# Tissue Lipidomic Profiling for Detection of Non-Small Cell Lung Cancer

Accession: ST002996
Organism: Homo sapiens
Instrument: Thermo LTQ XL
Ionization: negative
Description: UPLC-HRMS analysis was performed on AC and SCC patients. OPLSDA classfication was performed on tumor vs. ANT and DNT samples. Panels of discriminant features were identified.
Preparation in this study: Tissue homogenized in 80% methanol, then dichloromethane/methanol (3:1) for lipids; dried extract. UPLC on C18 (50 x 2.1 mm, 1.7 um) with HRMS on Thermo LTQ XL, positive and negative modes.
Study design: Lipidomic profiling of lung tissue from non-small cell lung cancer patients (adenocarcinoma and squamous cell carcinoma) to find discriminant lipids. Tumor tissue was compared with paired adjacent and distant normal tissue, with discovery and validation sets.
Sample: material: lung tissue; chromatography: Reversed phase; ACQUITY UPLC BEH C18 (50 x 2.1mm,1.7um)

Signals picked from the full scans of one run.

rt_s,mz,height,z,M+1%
969,209.849,7.6e4,-,-
969,167.009,3.0e4,-,-
969,162.029,2.9e4,-,-
969,243.159,2.7e4,-,-
970,197.807,3.5e5,-,-
970,180.858,1.8e5,-,-
970,177.859,1.3e5,-,-
970,212.849,1.2e5,-,-
970,210.848,9.4e4,-,-
970,176.858,8.3e4,-,-
970,179.859,7.1e4,-,-
970,184.857,2.6e4,-,-
972,178.858,1.2e5,-,-
972,206.850,6.8e4,-,-
972,211.849,4.9e4,-,-
972,132.899,2.7e4,-,-
973,136.890,1.7e5,-,-
973,208.848,5.4e4,-,-
973,179.856,3.5e4,-,-
974,135.893,6.6e4,-,-
974,182.855,6.2e4,-,-
974,214.850,5.6e4,-,-
974,132.866,5.0e4,-,-
974,958.880,4.9e4,-,-
974,259.816,3.7e4,-,-
974,211.882,3.6e4,-,-
974,194.020,3.1e4,-,-
974,949.854,3.1e4,1,70
974,134.863,3.0e4,-,-
975,168.835,5.1e5,-,-
975,146.965,2.0e5,-,-
975,299.918,1.7e5,-,-
975,174.828,1.6e5,-,-
975,144.026,1.4e5,-,-
975,255.821,9.0e4,-,-
975,182.860,8.1e4,-,-
975,151.013,6.2e4,-,-
975,150.888,6.1e4,-,-
975,160.841,5.9e4,-,-
975,932.864,5.5e4,1,67
975,223.984,5.2e4,-,-
975,162.838,5.2e4,-,-
975,228.015,3.8e4,-,-
975,922.835,3.0e4,-,-
976,119.945,6.0e4,-,-
976,176.825,5.4e4,-,-
976,262.768,4.7e4,-,-
976,255.929,3.7e4,-,-
978,455.101,1.4e5,1,18
979,1136.898,6.1e4,1,87
979,214.845,3.8e4,-,-
979,118.898,3.5e4,-,-
980,1086.882,3.8e4,1,85
980,260.771,3.0e4,-,-
981,959.883,3.0e4,-,-
990,274.981,5.1e4,-,-
990,246.852,3.8e4,-,-
991,248.849,4.6e4,-,-
991,960.893,2.6e4,-,-
1002,135.030,1.6e5,-,-
1010,145.998,3.2e5,-,-
1011,248.949,3.1e4,-,-
1012,221.081,2.7e4,-,-
1017,133.998,3.3e5,-,-
1021,135.030,1.5e5,-,-
1022,145.998,2.9e5,-,-
1023,133.998,3.3e5,-,-
1024,121.028,2.1e5,-,-
1028,145.998,2.9e5,-,-
1033,133.998,3.2e5,-,-
1033,145.998,3.0e5,-,-
1039,133.998,3.0e5,-,-
1052,133.998,3.4e5,-,-
1052,121.028,2.0e5,-,-
1052,135.030,1.4e5,-,-
1053,248.949,6.1e4,-,-
1053,264.934,6.1e4,-,-
1053,204.969,3.7e4,-,-
1053,155.976,3.3e4,-,-
1053,240.928,2.8e4,-,-
1054,280.966,4.1e4,-,-
1054,261.977,3.5e4,-,-
1054,333.937,3.3e4,-,-
1074,195.810,4.7e4,-,-
